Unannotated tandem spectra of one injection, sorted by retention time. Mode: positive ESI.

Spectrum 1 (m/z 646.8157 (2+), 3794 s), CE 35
```text
[344.293,400]
[530.037,817]
[585.325,466]
[628.386,523]
[630.466,613]
[632.539,508]
[635.443,1000]
[678.976,895]
[715.665,494]
[752.353,647]
```

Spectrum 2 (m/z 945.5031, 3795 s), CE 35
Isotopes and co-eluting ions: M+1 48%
```text
[299.231,994]
[427.084,472]
[439.394,410]
[440.094,574]
[524.554,903]
[541.748,189]
[616.150,1000]
[617.246,837]
[811.917,780]
[929.246,529]
```

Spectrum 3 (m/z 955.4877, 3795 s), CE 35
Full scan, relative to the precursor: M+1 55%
```text
[285.044,1000]
[289.895,289]
[396.440,77]
[436.198,136]
[735.499,332]
```

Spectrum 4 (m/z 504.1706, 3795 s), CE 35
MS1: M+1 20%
```text
[155.930,156]
[210.951,801]
[270.302,152]
[270.907,447]
[330.356,149]
[331.052,1000]
[342.135,43]
[456.316,72]
[486.359,42]
```

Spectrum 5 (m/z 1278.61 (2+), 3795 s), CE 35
```text
[1931.547,584]
[1962.466,104]
[1963.495,87]
[1965.101,175]
[1972.280,580]
[1984.302,304]
[1987.410,105]
[1990.309,95]
[1992.340,114]
[1996.319,1000]
```

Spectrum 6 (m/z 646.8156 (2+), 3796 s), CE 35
```text
[413.025,282]
[560.828,520]
[629.032,819]
[629.730,439]
[661.327,332]
[678.228,276]
[784.548,233]
[813.307,1000]
[814.563,295]
[945.306,423]
```

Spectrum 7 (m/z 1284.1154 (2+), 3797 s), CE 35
```text
[1795.304,85]
[1932.512,88]
[1947.648,149]
[1967.584,452]
[1975.694,179]
[1976.860,104]
[1981.938,96]
[1984.905,126]
[1986.363,117]
[1997.881,1000]
```

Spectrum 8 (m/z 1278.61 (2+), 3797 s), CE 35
```text
[1885.652,500]
[1936.208,339]
[1945.224,371]
[1949.557,803]
[1961.641,757]
[1982.264,1000]
[1987.671,919]
[1991.288,333]
[1995.727,357]
[1997.025,408]
```

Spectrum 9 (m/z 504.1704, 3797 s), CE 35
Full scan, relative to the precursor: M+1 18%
```text
[155.966,129]
[168.936,718]
[210.955,818]
[270.699,463]
[330.981,1000]
[414.130,44]
[462.006,63]
[485.052,114]
```

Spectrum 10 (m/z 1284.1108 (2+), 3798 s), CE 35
```text
[1904.732,101]
[1941.478,111]
[1944.827,181]
[1977.714,110]
[1980.394,266]
[1985.763,1000]
[1988.341,93]
[1994.473,331]
[1995.354,638]
[1998.652,128]
```

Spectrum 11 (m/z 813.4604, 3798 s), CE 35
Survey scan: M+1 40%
```text
[421.393,228]
[439.348,463]
[457.287,678]
[579.388,66]
[597.432,347]
[614.716,52]
[615.355,1000]
[633.136,197]
```

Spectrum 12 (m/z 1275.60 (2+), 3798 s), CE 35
```text
[1865.349,900]
[1888.663,406]
[1907.097,521]
[1928.362,400]
[1965.315,512]
[1968.454,1000]
[1978.112,465]
[1979.613,599]
[1989.782,793]
[1999.085,404]
```

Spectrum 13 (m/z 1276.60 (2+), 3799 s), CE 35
```text
[1913.492,462]
[1920.615,500]
[1921.373,309]
[1951.070,1000]
[1967.771,266]
[1968.430,291]
[1972.915,245]
[1978.990,256]
[1990.030,366]
[1992.052,485]
```

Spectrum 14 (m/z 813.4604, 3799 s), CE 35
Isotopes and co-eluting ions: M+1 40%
```text
[421.306,233]
[439.293,530]
[457.358,727]
[579.383,95]
[597.424,350]
[615.340,1000]
[616.207,46]
[633.011,282]
```

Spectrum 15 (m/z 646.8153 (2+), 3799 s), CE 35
```text
[345.285,110]
[476.193,344]
[539.502,155]
[584.530,177]
[629.375,135]
[678.972,707]
[707.801,375]
[716.691,336]
[813.269,638]
[945.251,1000]
```

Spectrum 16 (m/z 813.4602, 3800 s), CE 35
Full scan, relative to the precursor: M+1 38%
```text
[381.446,45]
[399.377,49]
[421.302,208]
[439.369,583]
[457.251,694]
[579.311,52]
[597.351,253]
[615.380,1000]
[633.188,170]
```

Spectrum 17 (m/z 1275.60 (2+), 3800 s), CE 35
```text
[1766.727,263]
[1902.370,223]
[1934.532,266]
[1935.512,319]
[1944.747,260]
[1969.084,279]
[1980.097,515]
[1989.030,196]
[1997.445,1000]
[1999.372,189]
```

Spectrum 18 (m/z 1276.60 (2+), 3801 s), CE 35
```text
[1935.288,506]
[1937.847,260]
[1959.957,313]
[1973.388,562]
[1975.580,1000]
[1980.194,375]
[1987.178,274]
[1987.827,302]
[1994.766,549]
[1998.510,958]
```

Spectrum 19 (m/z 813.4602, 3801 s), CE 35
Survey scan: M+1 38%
```text
[421.380,270]
[439.336,444]
[457.344,573]
[458.390,81]
[579.549,91]
[597.330,223]
[598.286,54]
[615.272,1000]
[616.314,120]
[633.034,180]
```

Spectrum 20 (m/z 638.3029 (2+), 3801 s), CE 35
```text
[215.651,501]
[260.970,842]
[464.231,798]
[562.227,825]
[609.949,678]
[620.294,969]
[621.675,1000]
[859.468,968]
[943.979,899]
[972.476,645]
```

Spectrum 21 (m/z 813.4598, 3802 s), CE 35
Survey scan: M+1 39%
```text
[381.369,52]
[421.263,271]
[439.444,591]
[456.745,74]
[457.397,790]
[579.340,63]
[597.436,351]
[615.328,1000]
[632.922,186]
[651.153,42]
```

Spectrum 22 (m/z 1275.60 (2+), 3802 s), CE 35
```text
[1895.013,233]
[1919.995,563]
[1948.040,230]
[1961.718,1000]
[1962.715,276]
[1965.948,219]
[1977.645,256]
[1985.709,705]
[1989.665,354]
[1997.191,229]
```

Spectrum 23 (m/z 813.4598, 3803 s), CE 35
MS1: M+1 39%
```text
[439.277,550]
[440.307,186]
[457.275,911]
[458.425,194]
[597.385,317]
[598.510,100]
[615.347,1000]
[616.294,270]
[632.957,268]
[650.969,68]
```

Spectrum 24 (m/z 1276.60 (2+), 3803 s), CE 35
```text
[1922.058,158]
[1928.587,56]
[1947.606,406]
[1961.085,66]
[1964.453,180]
[1969.756,185]
[1973.343,1000]
[1992.409,125]
[1993.125,66]
[1995.251,51]
```

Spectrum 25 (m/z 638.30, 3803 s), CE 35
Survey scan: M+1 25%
```text
[366.223,95]
[459.391,231]
[585.630,209]
[593.243,117]
[600.922,187]
[620.556,1000]
```

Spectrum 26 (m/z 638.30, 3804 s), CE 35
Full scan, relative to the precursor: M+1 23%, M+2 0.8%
```text
[241.067,800]
[422.726,168]
[462.541,402]
[537.625,1000]
[550.150,194]
```

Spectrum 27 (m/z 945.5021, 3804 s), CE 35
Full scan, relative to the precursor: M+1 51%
```text
[421.348,316]
[423.042,61]
[439.398,887]
[457.358,386]
[571.428,72]
[579.390,118]
[597.350,310]
[615.403,1000]
[747.200,111]
[747.840,63]
```

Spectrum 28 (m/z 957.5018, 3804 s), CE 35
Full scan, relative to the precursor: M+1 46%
```text
[310.177,142]
[425.106,319]
[439.341,314]
[597.343,325]
[810.316,217]
[857.983,1000]
[859.601,699]
[902.686,271]
[910.481,371]
[939.344,915]
```

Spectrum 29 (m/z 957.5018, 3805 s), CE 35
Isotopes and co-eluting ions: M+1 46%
```text
[371.244,268]
[535.563,253]
[666.269,578]
[671.445,211]
[713.393,208]
[755.848,486]
[761.014,263]
[797.445,210]
[899.526,414]
[940.723,1000]
```

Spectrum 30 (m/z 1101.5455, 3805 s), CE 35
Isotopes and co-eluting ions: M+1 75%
```text
[662.327,1000]
[780.402,162]
```

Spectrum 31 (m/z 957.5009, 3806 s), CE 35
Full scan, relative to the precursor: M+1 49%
```text
[265.661,600]
[293.118,341]
[581.492,1000]
[821.821,691]
```

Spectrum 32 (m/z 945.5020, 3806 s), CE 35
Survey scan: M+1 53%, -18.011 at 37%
```text
[421.511,516]
[439.412,833]
[457.116,646]
[457.760,388]
[588.998,288]
[597.200,615]
[610.680,301]
[615.392,1000]
[633.045,306]
[825.249,364]
```

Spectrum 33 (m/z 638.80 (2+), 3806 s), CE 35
```text
[278.539,302]
[365.202,258]
[473.399,253]
[501.299,253]
[560.382,571]
[590.288,417]
[595.469,264]
[602.571,315]
[608.468,603]
[620.396,1000]
```

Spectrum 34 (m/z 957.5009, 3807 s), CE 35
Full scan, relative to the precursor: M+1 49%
```text
[371.308,93]
[604.361,685]
[643.677,812]
[678.423,185]
[771.594,1000]
[797.481,329]
[893.783,325]
[926.840,104]
[939.948,212]
```

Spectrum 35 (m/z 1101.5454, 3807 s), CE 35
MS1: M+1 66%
```text
[334.623,300]
[710.510,1000]
[1083.636,547]
```

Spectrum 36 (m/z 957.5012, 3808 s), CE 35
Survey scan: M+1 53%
```text
[259.240,1000]
[333.098,239]
[859.291,585]
[898.020,134]
[938.694,613]
```

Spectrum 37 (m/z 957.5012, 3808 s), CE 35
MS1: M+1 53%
```text
[395.016,242]
[623.244,148]
[672.476,122]
[835.276,254]
[897.480,205]
[898.644,195]
[899.685,395]
[938.365,1000]
```

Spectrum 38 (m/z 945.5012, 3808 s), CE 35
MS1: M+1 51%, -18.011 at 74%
```text
[330.029,395]
[384.930,284]
[421.368,599]
[438.990,1000]
[615.244,950]
```

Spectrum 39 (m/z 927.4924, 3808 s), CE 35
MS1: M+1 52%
```text
[430.479,434]
[455.312,788]
[570.460,473]
[583.895,376]
[649.748,856]
[747.027,304]
[772.510,235]
[794.922,220]
[881.863,970]
[909.956,1000]
```

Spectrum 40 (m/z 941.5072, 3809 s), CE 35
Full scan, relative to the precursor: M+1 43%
```text
[277.211,161]
[779.535,289]
[788.841,299]
[867.420,1000]
```

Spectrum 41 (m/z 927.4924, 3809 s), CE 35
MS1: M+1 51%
```text
[376.520,603]
[619.706,1000]
[829.160,344]
```

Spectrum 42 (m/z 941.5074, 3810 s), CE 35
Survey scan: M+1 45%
```text
[437.221,362]
[559.195,262]
[614.645,153]
[615.329,524]
[779.533,199]
[881.617,197]
[882.845,156]
[900.017,1000]
[923.554,298]
[926.338,934]
```

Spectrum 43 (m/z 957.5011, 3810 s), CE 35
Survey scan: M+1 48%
```text
[455.425,759]
[797.683,1000]
```

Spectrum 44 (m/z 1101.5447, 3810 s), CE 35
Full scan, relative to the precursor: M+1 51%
```text
[765.923,1000]
```

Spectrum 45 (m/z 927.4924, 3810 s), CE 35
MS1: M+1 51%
```text
[733.840,574]
[835.131,182]
[870.100,1000]
[892.358,646]
```

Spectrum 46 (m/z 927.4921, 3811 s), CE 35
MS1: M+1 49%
```text
[407.339,952]
[421.429,166]
[628.427,221]
[666.817,130]
[698.812,928]
[725.224,156]
[743.959,451]
[788.609,379]
[818.606,160]
[900.097,1000]
```

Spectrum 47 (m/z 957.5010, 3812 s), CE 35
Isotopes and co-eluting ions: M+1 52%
```text
[273.319,237]
[406.024,310]
[488.386,557]
[683.393,730]
[797.157,395]
[899.200,59]
[899.817,1000]
[922.879,79]
[941.905,504]
```

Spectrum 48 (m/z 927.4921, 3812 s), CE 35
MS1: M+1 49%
```text
[884.974,1000]
[910.751,280]
```

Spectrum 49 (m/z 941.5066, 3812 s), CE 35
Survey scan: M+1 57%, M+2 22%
```text
[513.669,146]
[547.256,128]
[882.487,1000]
[893.518,157]
```

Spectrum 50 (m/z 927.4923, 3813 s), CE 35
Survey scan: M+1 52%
```text
[294.185,144]
[554.909,120]
[805.077,1000]
[910.619,192]
```

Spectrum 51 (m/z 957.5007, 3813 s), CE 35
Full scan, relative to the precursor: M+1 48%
```text
[465.241,288]
[755.457,276]
[797.307,240]
[811.217,1000]
[840.749,273]
[900.456,284]
[912.892,198]
```

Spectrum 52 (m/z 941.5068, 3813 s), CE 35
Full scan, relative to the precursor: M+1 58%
```text
[378.134,106]
[598.555,1000]
[813.957,98]
```

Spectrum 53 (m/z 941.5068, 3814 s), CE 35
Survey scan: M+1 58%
```text
[423.321,274]
[499.272,485]
[616.508,260]
[781.689,361]
[785.233,544]
[861.219,446]
[900.415,207]
[921.385,1000]
[925.500,300]
[926.343,207]
```

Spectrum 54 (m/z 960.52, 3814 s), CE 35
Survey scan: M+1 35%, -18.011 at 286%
```text
[441.249,404]
[622.153,551]
[671.492,344]
[725.661,323]
[750.879,684]
[797.655,467]
[899.728,500]
[900.557,1000]
[906.018,288]
[911.524,691]
```

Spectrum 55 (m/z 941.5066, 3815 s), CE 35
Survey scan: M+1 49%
```text
[530.572,593]
[586.572,449]
[736.273,194]
[747.998,649]
[796.633,303]
[841.069,521]
[846.727,127]
[881.595,866]
[915.740,417]
[924.364,1000]
```

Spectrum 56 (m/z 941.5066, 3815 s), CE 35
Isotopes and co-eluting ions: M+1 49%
```text
[246.224,383]
[896.944,1000]
```

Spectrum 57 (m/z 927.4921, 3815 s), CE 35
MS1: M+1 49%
```text
[509.218,420]
[661.583,493]
[747.883,604]
[781.697,793]
[782.520,1000]
[789.031,471]
[867.407,545]
[868.417,342]
[907.508,599]
[910.704,279]
```

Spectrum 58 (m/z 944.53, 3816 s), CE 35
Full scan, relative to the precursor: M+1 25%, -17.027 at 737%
```text
[265.233,702]
[614.553,1000]
[883.192,163]
[900.163,788]
```

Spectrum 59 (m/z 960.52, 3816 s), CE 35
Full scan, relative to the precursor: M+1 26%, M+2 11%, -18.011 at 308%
```text
[424.309,505]
[425.471,370]
[599.960,914]
[617.318,206]
[821.962,1000]
[868.325,489]
[906.785,119]
```

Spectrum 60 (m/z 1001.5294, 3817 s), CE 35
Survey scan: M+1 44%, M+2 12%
```text
[468.253,173]
[523.401,1000]
[525.352,546]
[724.592,868]
[818.015,72]
```

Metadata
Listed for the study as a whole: food metagenome, blank sample
MS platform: LTQ-FT (Thermo Fisher Scientific)
This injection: organism: food metagenome; food: Pork hum
Study: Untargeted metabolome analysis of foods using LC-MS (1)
